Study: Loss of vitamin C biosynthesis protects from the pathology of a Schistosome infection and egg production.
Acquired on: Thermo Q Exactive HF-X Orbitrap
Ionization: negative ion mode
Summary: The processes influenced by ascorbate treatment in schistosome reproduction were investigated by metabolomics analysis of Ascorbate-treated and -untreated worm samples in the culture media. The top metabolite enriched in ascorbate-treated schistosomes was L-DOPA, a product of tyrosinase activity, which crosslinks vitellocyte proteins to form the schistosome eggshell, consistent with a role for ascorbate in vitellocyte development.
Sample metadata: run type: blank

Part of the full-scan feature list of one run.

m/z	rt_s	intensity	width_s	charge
76.970	191	1.0e6	6	-
105.000	192	1.0e5	16	-
79.957	194	3.7e5	18	-
435.052	194	2.5e5	15	-
258.921	194	1.3e5	34	-
144.067	194	1.0e5	32	-
141.056	194	7.7e4	40	-
174.962	194	7.4e4	38	-
105.960	194	7.0e4	11	-
194.906	195	4.5e5	7	-
232.979	195	3.4e5	9	-
192.958	195	2.5e5	51	-
198.954	195	2.2e5	9	-
96.985	195	2.0e5	10	-
411.007	195	2.0e5	10	-
314.928	195	1.9e5	25	-
155.874	195	1.8e5	6	-
310.902	195	1.6e5	10	-
214.145	195	1.5e5	8	-
246.981	195	1.4e5	23	-
142.026	195	1.3e5	6	-
276.943	195	1.3e5	18	-
496.969	195	1.0e5	17	-
158.046	195	1.0e5	41	-
255.156	195	9.5e4	41	-
84.991	195	8.9e4	47	-
122.035	195	8.6e4	43	-
132.049	195	7.7e4	13	-
314.874	195	7.3e4	22	-
164.985	195	6.8e4	9	-
448.964	195	6.8e4	13	-
391.005	196	1.4e6	10	1
154.947	196	1.4e6	14	-
232.925	196	7.3e5	38	-
564.136	196	3.6e5	9	1
234.064	196	3.5e5	8	-
210.088	196	3.4e5	21	-
145.051	196	3.3e5	50	-
168.050	196	3.3e5	14	-
248.058	196	3.2e5	49	-
415.023	196	3.0e5	9	-
132.923	196	3.0e5	15	-
457.034	196	2.5e5	9	-
154.051	196	2.2e5	17	-
121.054	196	2.1e5	8	-
210.914	196	1.5e5	41	-
473.008	196	1.4e5	14	-
155.947	196	1.4e5	39	-
430.997	196	1.4e5	16	-
233.924	196	1.4e5	14	-
88.263	196	1.3e5	15	-
480.995	196	1.3e5	13	-
131.944	196	1.3e5	14	-
441.224	196	1.2e5	40	-
373.045	196	1.1e5	41	-
225.425	196	1.1e5	23	-
352.041	196	1.1e5	20	-
139.978	196	1.1e5	13	-
239.140	196	1.1e5	39	-
311.296	196	1.1e5	17	-
126.987	196	1.0e5	18	-
112.012	196	9.5e4	17	-
310.174	196	9.0e4	15	-
130.023	196	8.9e4	20	-
169.993	196	8.7e4	30	-
177.983	196	8.6e4	33	-
332.118	196	8.1e4	14	-
128.950	196	7.4e4	13	-
239.000	196	7.3e4	14	-
327.191	196	6.7e4	10	-
327.985	196	6.3e4	8	-
448.307	196	5.8e4	18	-
203.033	197	3.7e5	38	-
223.020	197	2.3e5	34	-
729.087	197	1.5e5	10	1
599.320	197	1.4e5	16	-
270.935	197	1.4e5	46	-
201.026	197	1.2e5	28	-
352.065	198	2.4e5	14	1
247.072	198	2.0e5	15	-
129.039	198	1.9e5	24	-
247.574	198	1.1e5	7	-
409.236	198	8.8e4	20	-
159.103	198	8.5e4	35	-
432.990	198	8.4e4	8	-
76.971	198	7.2e4	6	-
127.051	198	6.7e4	9	-
116.043	198	6.5e4	9	-
326.197	198	6.5e4	15	-
150.989	199	2.2e5	17	-
166.014	199	9.1e4	17	-
328.185	199	8.4e4	24	-
460.330	199	6.8e4	14	-
270.881	199	6.3e4	16	-
141.092	199	5.9e4	12	-
205.160	201	6.8e4	16	-
211.986	201	5.2e4	10	-
146.908	202	5.6e5	17	-
164.986	202	1.7e5	10	-
152.072	202	6.4e4	9	-
